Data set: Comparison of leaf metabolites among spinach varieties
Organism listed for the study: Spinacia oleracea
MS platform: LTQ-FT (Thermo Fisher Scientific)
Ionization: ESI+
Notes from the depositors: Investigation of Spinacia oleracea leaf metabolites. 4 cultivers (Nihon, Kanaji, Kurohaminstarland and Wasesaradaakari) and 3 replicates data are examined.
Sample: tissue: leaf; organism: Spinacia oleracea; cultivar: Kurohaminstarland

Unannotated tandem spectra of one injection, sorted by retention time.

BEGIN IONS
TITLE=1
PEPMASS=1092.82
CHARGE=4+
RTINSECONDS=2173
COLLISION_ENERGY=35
703.92 165
938.25 114
996.31 104
1027.03 82
1059.43 999
1072.44 139
1129.11 92
1167.78 89
1221.54 102
1223.24 255
1313.81 244
1362.71 201
1384.26 114
1393.12 150
1412.13 196
1472.47 97
1657.76 173
1715.26 102
END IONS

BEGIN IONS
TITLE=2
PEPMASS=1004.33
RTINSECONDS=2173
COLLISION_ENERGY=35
337.58 129
677.45 220
694.37 841
695.40 367
724.62 291
755.04 190
793.81 489
806.57 716
818.37 414
840.47 160
841.82 927
986.34 999
END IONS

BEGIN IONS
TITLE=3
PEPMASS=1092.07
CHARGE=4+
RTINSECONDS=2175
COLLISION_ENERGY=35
784.33 105
974.72 187
992.69 45
1033.61 336
1058.85 999
1070.93 78
1143.17 226
1253.29 360
1336.26 248
1362.53 767
1366.06 148
1411.59 660
END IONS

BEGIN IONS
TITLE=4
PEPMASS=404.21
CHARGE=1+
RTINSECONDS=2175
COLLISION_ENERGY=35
305.47 23
355.26 31
386.98 999
END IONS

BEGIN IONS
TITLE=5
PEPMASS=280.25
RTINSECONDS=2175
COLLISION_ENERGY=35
118.23 89
248.54 110
249.18 999
END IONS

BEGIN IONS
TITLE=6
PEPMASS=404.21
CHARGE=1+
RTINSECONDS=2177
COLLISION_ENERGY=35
267.02 20
385.84 28
387.01 999
END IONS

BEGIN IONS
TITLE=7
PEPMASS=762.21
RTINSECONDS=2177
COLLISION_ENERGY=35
308.05 589
359.14 43
375.92 999
455.14 43
466.72 56
480.08 45
484.38 93
499.60 38
503.46 60
583.72 51
589.33 93
596.60 45
620.45 78
649.36 41
705.16 83
715.44 141
719.19 88
745.30 43
END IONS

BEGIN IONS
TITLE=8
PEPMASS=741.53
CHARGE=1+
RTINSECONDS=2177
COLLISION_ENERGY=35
599.64 125
600.43 999
END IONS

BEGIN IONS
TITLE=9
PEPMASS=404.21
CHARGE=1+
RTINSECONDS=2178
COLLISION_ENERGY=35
386.28 92
387.00 999
END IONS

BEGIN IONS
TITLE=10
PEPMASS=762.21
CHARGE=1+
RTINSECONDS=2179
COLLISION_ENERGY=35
244.31 32
279.89 52
307.30 46
307.92 398
375.87 999
418.21 30
518.42 45
527.64 44
575.05 40
585.47 32
619.41 47
621.14 75
681.14 118
707.24 33
715.32 99
716.23 37
719.25 115
740.17 50
END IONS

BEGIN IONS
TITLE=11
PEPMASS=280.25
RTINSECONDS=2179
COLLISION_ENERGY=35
118.20 96
220.24 28
244.19 21
249.03 999
END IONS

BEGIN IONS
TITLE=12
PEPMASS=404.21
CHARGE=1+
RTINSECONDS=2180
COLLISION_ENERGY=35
369.17 28
386.34 153
387.12 999
END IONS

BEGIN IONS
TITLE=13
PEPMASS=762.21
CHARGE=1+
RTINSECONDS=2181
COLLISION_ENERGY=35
266.08 31
307.99 599
375.28 146
375.96 999
474.20 36
480.33 32
503.25 34
506.28 44
566.93 82
573.26 57
576.28 45
601.39 58
621.81 68
703.07 44
714.47 100
715.43 55
719.46 91
744.36 81
END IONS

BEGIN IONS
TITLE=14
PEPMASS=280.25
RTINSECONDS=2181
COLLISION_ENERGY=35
118.22 94
173.06 20
249.10 999
END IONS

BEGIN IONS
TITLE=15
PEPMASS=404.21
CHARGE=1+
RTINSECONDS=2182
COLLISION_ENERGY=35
305.22 32
313.91 30
319.32 25
333.36 41
342.43 24
355.09 27
369.28 24
382.51 20
386.46 367
387.19 999
END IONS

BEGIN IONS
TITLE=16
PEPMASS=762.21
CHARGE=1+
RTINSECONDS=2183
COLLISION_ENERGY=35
301.08 34
307.84 601
375.99 999
440.44 28
576.13 39
582.11 43
599.93 74
611.79 53
663.63 38
667.60 31
669.45 31
703.22 41
705.93 49
712.38 102
715.42 36
716.12 151
718.45 41
745.61 31
END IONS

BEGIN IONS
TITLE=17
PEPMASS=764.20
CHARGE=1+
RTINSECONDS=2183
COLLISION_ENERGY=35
267.96 56
307.34 83
308.92 72
309.99 781
375.98 76
377.18 215
377.93 999
385.40 51
453.22 80
548.13 177
591.97 185
602.20 52
623.12 77
663.47 57
692.18 98
693.55 46
728.26 54
751.14 123
END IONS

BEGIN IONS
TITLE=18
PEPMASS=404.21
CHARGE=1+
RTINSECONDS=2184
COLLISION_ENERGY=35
263.07 20
266.66 22
337.40 51
343.34 23
355.10 98
362.33 24
369.42 46
376.11 21
380.99 27
386.44 196
387.20 999
END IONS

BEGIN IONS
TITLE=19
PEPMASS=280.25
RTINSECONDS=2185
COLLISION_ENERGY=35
118.32 185
172.99 20
236.06 26
244.07 95
249.05 999
265.15 27
END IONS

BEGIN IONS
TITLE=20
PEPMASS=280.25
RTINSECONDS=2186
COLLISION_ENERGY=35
118.19 167
194.13 29
202.13 22
220.10 23
235.99 34
244.15 68
249.02 999
265.01 22
END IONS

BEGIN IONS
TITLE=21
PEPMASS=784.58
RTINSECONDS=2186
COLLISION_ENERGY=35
453.53 387
478.28 283
522.14 375
549.29 213
553.43 999
565.56 357
598.64 205
604.41 357
622.24 560
635.44 761
657.88 655
667.15 265
686.41 220
690.61 259
738.31 300
749.57 473
761.22 324
766.33 361
END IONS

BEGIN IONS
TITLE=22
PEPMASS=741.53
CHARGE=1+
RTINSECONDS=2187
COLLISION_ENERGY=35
599.57 117
600.43 999
END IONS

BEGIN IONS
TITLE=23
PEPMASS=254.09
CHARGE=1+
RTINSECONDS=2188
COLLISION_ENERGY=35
83.16 27
103.30 32
108.33 25
129.13 119
130.14 66
151.19 999
152.19 406
165.92 27
166.98 82
180.29 22
197.05 47
225.36 28
226.36 34
237.94 175
239.14 98
239.93 23
END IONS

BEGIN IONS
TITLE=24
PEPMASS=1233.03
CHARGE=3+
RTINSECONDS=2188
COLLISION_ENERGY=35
700.07 123
867.22 98
1087.38 128
1092.99 940
1127.79 124
1141.75 122
1184.37 103
1212.15 240
1212.84 329
1366.73 974
1367.66 448
1416.85 595
1489.97 999
1490.72 666
1491.65 140
1638.90 330
1639.62 140
1689.60 191
END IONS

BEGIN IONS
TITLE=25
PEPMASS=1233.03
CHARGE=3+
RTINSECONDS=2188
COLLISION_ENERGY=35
587.01 82
699.82 103
718.37 169
866.60 64
944.00 259
963.90 149
983.65 105
1023.41 130
1077.54 110
1086.58 346
1092.20 131
1116.59 59
1212.40 111
1366.44 999
1415.67 399
1416.34 63
1489.72 921
1562.68 57
END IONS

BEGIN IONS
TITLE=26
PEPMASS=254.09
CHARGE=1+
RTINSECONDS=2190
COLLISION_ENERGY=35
105.05 22
129.28 120
130.26 98
151.21 999
152.14 550
169.01 29
179.13 53
180.20 46
182.08 36
186.16 36
197.25 60
198.16 37
225.56 106
226.32 36
235.93 41
238.11 131
239.19 279
240.31 33
END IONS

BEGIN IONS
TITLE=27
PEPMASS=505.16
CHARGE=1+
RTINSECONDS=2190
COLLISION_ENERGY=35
212.98 61
236.21 52
253.21 999
283.14 38
306.13 49
321.85 39
329.19 753
332.19 57
373.17 51
414.11 65
431.13 260
459.28 79
460.22 52
473.35 70
474.91 68
486.12 79
486.99 155
487.70 37
END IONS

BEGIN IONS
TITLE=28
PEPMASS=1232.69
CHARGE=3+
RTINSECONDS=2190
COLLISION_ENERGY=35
521.93 378
544.50 247
718.34 210
784.39 258
829.46 392
964.46 617
985.84 279
1086.29 999
1092.29 587
1183.18 687
1211.67 529
1280.54 233
1330.85 255
1366.18 500
1416.02 927
1580.76 205
1606.98 649
1629.67 574
END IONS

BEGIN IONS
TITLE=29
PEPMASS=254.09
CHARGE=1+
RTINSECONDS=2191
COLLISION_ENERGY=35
103.27 41
129.16 90
130.20 69
151.19 999
152.21 363
167.62 33
179.31 42
180.37 25
181.96 28
185.00 26
197.04 55
198.15 53
225.23 62
226.29 67
238.12 99
239.14 142
240.26 27
254.12 20
END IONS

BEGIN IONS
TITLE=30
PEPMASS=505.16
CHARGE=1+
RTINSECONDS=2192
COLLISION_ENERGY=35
184.04 51
253.07 999
316.87 25
326.08 21
329.15 150
403.35 32
427.39 22
445.54 29
461.30 29
470.39 70
478.31 21
486.28 36
487.28 59
490.30 39
END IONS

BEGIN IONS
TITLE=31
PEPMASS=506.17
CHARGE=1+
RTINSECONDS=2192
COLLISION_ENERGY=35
183.79 32
253.23 41
254.30 200
263.22 999
274.92 28
282.68 26
307.26 84
329.27 48
330.17 84
344.61 58
352.13 35
377.80 43
381.32 88
398.60 45
435.01 30
443.27 31
476.38 37
497.25 49
END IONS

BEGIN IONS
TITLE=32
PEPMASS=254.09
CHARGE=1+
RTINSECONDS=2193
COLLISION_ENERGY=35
129.20 155
130.40 28
151.19 999
152.20 568
153.19 26
158.29 43
168.34 51
179.38 21
180.09 31
198.39 86
225.15 40
225.90 43
238.20 142
239.22 141
250.81 25
END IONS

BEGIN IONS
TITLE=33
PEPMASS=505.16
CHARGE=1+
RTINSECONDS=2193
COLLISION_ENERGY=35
184.27 35
221.40 26
253.21 999
311.52 36
329.04 867
343.47 47
365.21 32
407.50 69
433.22 81
445.60 76
449.48 31
461.57 40
470.35 26
487.16 36
END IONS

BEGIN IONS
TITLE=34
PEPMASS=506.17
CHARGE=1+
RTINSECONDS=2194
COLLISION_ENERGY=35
147.22 97
173.08 53
203.16 49
253.13 516
254.15 369
263.20 999
263.82 228
289.35 49
292.97 61
307.24 151
328.95 72
330.48 39
381.06 47
425.43 35
442.21 49
461.47 84
476.83 41
496.87 44
END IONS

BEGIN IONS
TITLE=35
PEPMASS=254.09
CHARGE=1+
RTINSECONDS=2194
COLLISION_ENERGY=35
103.19 65
104.14 45
129.25 95
130.37 35
147.09 29
151.14 999
152.20 525
168.20 37
179.33 24
180.32 36
183.27 29
198.15 56
225.20 105
226.16 45
236.22 25
238.27 137
239.11 231
240.18 79
END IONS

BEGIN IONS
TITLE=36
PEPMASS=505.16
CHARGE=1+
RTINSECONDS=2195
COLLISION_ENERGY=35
216.13 78
234.39 72
253.12 999
298.95 123
326.33 62
329.13 401
339.27 137
361.00 60
388.34 70
412.84 95
418.25 155
433.14 98
458.22 146
459.32 99
476.43 89
477.46 61
485.48 102
496.43 181
END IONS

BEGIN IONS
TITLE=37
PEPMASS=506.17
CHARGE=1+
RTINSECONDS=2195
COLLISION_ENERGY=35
147.33 39
253.13 593
254.17 603
263.09 999
263.79 327
278.50 30
282.69 80
289.26 122
293.08 20
307.36 69
330.04 23
348.97 28
381.14 45
425.30 49
425.96 40
448.14 50
480.56 29
487.27 24
END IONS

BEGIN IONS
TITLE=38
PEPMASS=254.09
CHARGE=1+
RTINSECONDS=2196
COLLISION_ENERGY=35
104.21 29
129.19 109
130.10 52
151.21 999
152.12 552
153.15 30
168.48 32
179.14 23
180.38 24
183.01 41
186.21 36
225.23 74
226.31 47
237.12 27
238.10 133
239.11 111
240.11 21
END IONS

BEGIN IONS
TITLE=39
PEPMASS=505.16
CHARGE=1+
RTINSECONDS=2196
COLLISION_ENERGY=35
151.41 70
182.37 60
235.04 96
253.17 691
279.25 88
329.14 999
330.74 68
347.04 272
347.79 60
378.07 83
402.23 98
424.28 112
429.36 64
431.40 188
440.90 153
445.32 73
468.53 91
487.16 117
END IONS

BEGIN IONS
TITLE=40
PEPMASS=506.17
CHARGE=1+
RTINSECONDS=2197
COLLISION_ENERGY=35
184.22 45
233.41 50
253.08 567
254.21 624
263.18 999
263.88 115
277.80 36
283.03 36
289.17 58
293.14 36
307.31 116
329.33 46
329.97 54
358.33 60
380.89 72
425.04 130
427.98 35
497.83 42
END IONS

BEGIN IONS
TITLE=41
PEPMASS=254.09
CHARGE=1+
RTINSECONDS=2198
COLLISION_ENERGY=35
103.31 43
129.22 100
151.22 999
152.22 738
166.38 30
167.29 43
170.21 56
180.20 33
183.11 61
185.48 39
197.22 111
225.21 41
226.08 124
236.32 46
238.24 120
239.23 236
240.10 30
252.20 38
END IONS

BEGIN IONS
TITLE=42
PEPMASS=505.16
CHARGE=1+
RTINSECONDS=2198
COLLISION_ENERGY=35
145.30 116
193.05 80
253.16 999
304.88 53
329.22 667
330.07 125
343.46 82
375.55 141
379.05 124
392.40 80
431.17 70
443.23 163
444.98 92
445.58 197
447.53 59
450.35 97
473.79 82
487.52 169
END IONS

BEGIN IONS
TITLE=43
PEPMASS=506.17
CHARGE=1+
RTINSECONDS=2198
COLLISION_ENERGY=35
184.17 105
213.23 57
250.15 64
253.17 497
254.18 999
263.24 867
283.57 79
307.37 58
335.22 133
353.23 68
373.41 71
381.22 100
418.48 85
425.08 168
428.64 93
475.71 71
496.70 104
497.38 100
END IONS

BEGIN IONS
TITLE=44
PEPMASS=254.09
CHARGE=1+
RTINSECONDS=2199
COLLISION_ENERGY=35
103.36 50
107.09 31
129.21 145
130.20 91
151.17 999
152.21 712
166.85 28
168.35 37
169.16 53
183.08 44
184.96 32
197.15 47
198.27 46
225.23 106
226.25 87
238.09 123
239.18 208
240.05 35
END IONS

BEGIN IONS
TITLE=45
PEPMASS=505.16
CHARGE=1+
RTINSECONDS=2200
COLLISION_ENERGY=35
253.09 999
277.05 22
329.08 261
347.28 34
379.33 56
384.52 22
394.26 32
414.82 26
430.78 39
434.23 33
440.23 44
446.32 28
450.46 36
460.30 31
473.17 35
487.39 56
488.13 43
488.96 44
END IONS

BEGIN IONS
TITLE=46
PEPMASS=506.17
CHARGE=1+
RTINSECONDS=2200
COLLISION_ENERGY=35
165.30 91
182.23 144
239.03 100
249.58 117
253.14 704
254.01 350
263.23 999
310.17 129
314.53 68
330.52 131
410.06 102
425.32 523
432.90 345
446.49 233
447.37 90
474.26 83
487.69 94
490.10 74
END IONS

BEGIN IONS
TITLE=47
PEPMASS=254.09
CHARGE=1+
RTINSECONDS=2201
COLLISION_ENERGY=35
123.12 28
129.16 74
130.21 44
151.16 999
152.12 438
167.99 26
180.28 32
182.18 30
183.16 28
185.20 25
186.07 23
197.17 47
198.25 29
225.29 67
226.27 66
238.06 114
239.10 158
240.26 31
END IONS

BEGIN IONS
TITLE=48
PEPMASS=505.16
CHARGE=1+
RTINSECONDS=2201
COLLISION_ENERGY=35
217.48 20
219.09 59
253.19 999
314.19 37
329.10 442
347.30 42
379.51 44
394.70 31
413.40 26
431.12 62
432.25 44
445.31 41
446.14 34
455.73 23
473.37 20
477.24 34
478.46 35
487.35 92
END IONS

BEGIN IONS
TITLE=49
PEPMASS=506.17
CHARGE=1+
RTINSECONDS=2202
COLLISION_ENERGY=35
220.73 95
253.16 818
254.15 999
303.19 81
330.36 92
332.18 102
399.37 94
412.18 75
415.66 127
433.12 99
434.15 70
442.46 116
453.29 79
463.85 127
468.41 235
469.34 75
478.40 130
482.97 84
END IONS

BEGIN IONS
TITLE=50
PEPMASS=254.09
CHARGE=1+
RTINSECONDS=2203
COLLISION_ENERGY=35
129.24 106
130.11 50
151.11 999
152.22 499
153.22 27
155.36 26
167.21 59
169.16 28
171.38 27
185.20 81
186.06 30
197.15 49
198.04 40
225.29 103
226.22 186
237.64 34
238.54 28
239.28 108
END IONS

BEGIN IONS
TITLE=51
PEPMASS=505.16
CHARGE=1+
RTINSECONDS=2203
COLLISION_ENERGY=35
163.00 86
184.41 75
212.90 217
250.92 129
253.17 610
329.24 999
424.24 77
426.06 51
429.08 64
433.09 59
439.35 68
445.25 171
457.85 47
469.09 60
474.73 240
475.66 184
486.99 170
490.32 51
END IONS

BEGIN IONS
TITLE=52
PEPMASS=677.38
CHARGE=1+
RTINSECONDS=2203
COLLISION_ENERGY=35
226.09 97
277.07 276
299.02 224
333.10 249
407.12 220
424.98 124
466.13 164
513.02 92
521.49 58
560.28 67
603.33 142
612.89 79
617.01 122
641.04 105
659.34 999
END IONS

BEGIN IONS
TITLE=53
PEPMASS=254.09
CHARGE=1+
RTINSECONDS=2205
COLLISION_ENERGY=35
79.43 38
105.41 48
129.29 89
130.23 131
151.09 999
152.20 661
157.20 37
169.20 32
179.37 45
180.21 39
186.12 40
197.26 47
198.26 69
211.29 35
225.13 70
226.12 138
236.24 54
239.15 197
END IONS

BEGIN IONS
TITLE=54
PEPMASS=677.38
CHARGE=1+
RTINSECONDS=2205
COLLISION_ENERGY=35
326.48 670
363.09 241
378.39 169
428.78 621
451.50 256
469.02 196
472.13 94
495.44 293
505.53 73
515.30 359
551.26 999
579.42 343
584.05 395
617.18 258
640.94 141
659.04 155
661.14 477
END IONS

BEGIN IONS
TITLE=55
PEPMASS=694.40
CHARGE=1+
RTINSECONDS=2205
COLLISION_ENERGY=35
305.19 193
317.38 182
335.15 177
353.21 767
370.26 184
378.00 118
424.58 141
513.78 194
514.81 224
595.36 190
596.56 999
609.22 160
614.43 156
635.47 131
659.32 256
673.86 117
676.34 876
677.42 210
END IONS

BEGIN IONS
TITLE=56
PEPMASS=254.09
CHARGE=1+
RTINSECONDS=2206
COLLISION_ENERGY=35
104.22 40
129.14 129
130.20 62
146.27 26
151.04 999
152.10 604
156.43 26
167.46 25
168.12 85
179.17 31
185.27 24
198.02 73
208.35 43
226.04 169
236.11 43
237.05 40
238.14 124
239.11 191
END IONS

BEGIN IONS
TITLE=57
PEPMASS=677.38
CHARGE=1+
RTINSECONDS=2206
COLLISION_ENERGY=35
314.46 192
373.30 131
419.46 720
441.15 819
443.14 624
452.52 378
479.54 70
515.77 729
520.39 341
527.80 928
536.71 156
628.25 344
659.01 999
END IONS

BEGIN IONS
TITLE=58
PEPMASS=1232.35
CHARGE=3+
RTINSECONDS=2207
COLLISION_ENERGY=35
618.89 58
847.52 127
964.21 115
965.36 68
1000.92 67
1080.39 60
1086.41 112
1092.64 262
1122.41 141
1154.09 53
1211.83 70
1366.45 839
1367.33 84
1416.46 100
1430.61 85
1489.46 999
1629.65 72
1638.87 171
END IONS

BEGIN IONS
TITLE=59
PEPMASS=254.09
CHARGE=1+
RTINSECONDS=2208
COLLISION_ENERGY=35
104.30 41
129.15 150
130.25 81
151.21 999
152.21 338
170.29 82
179.08 120
185.18 57
186.27 37
190.43 37
194.16 39
195.23 43
198.10 134
225.13 63
226.13 139
236.20 32
238.18 137
239.17 198
END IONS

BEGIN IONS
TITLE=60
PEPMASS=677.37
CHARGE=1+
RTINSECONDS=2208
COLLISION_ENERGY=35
406.88 107
425.07 171
446.77 999
451.10 266
458.54 341
464.34 169
471.14 405
515.10 302
536.46 131
585.53 242
595.73 264
615.43 342
627.32 126
645.05 378
648.28 357
659.37 174
END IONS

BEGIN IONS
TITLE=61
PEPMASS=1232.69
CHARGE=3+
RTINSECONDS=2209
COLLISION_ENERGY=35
700.21 79
853.80 439
865.27 117
900.38 177
946.10 263
1092.20 594
1094.49 999
1124.28 269
1182.87 381
1260.95 220
1366.51 845
1440.37 649
1489.58 698
1638.38 799
END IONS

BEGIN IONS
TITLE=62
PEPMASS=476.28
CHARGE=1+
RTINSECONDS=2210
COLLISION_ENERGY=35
335.22 999
458.16 34
END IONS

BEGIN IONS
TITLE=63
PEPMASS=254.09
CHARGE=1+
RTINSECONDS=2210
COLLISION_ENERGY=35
103.24 25
129.16 108
130.28 35
151.12 999
152.17 447
153.19 23
166.24 23
169.30 33
180.19 34
197.38 56
198.30 34
210.50 25
225.57 50
236.17 82
237.32 26
238.12 106
239.21 121
240.16 32
END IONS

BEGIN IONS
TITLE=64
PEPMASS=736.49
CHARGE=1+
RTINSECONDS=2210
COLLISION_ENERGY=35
595.37 999
END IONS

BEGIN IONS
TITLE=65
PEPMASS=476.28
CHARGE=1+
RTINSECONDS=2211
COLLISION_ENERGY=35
335.22 999
458.12 33
END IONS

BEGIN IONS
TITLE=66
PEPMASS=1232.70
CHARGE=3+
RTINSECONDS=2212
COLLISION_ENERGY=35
454.79 81
516.34 195
700.22 62
717.47 47
726.53 102
761.49 51
964.98 45
1077.89 197
1086.60 162
1092.21 47
1211.72 127
1366.83 226
1368.37 127
1416.30 80
1489.76 999
1492.95 64
1638.40 246
1890.24 62
END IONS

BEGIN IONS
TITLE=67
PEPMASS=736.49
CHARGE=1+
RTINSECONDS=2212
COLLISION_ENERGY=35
595.34 999
END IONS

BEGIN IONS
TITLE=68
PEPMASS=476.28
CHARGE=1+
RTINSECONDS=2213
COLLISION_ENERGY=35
335.28 999
458.10 37
END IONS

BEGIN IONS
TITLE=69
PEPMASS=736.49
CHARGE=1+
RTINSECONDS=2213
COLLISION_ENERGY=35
595.30 999
END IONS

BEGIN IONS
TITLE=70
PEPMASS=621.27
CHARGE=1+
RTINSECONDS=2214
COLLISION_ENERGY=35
487.18 24
529.25 27
533.22 61
561.21 999
562.19 77
589.24 94
593.23 283
594.25 26
END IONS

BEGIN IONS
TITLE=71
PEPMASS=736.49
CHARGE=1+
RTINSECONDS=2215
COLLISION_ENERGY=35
595.40 999
END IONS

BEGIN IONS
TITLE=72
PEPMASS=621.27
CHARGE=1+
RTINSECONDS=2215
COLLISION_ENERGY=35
529.19 21
533.24 45
561.21 999
562.22 61
589.19 90
593.26 278
END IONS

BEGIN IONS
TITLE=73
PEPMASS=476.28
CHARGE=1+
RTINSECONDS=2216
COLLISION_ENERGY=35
335.33 999
458.15 32
END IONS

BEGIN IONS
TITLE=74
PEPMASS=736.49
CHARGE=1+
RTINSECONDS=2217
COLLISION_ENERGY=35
595.32 999
END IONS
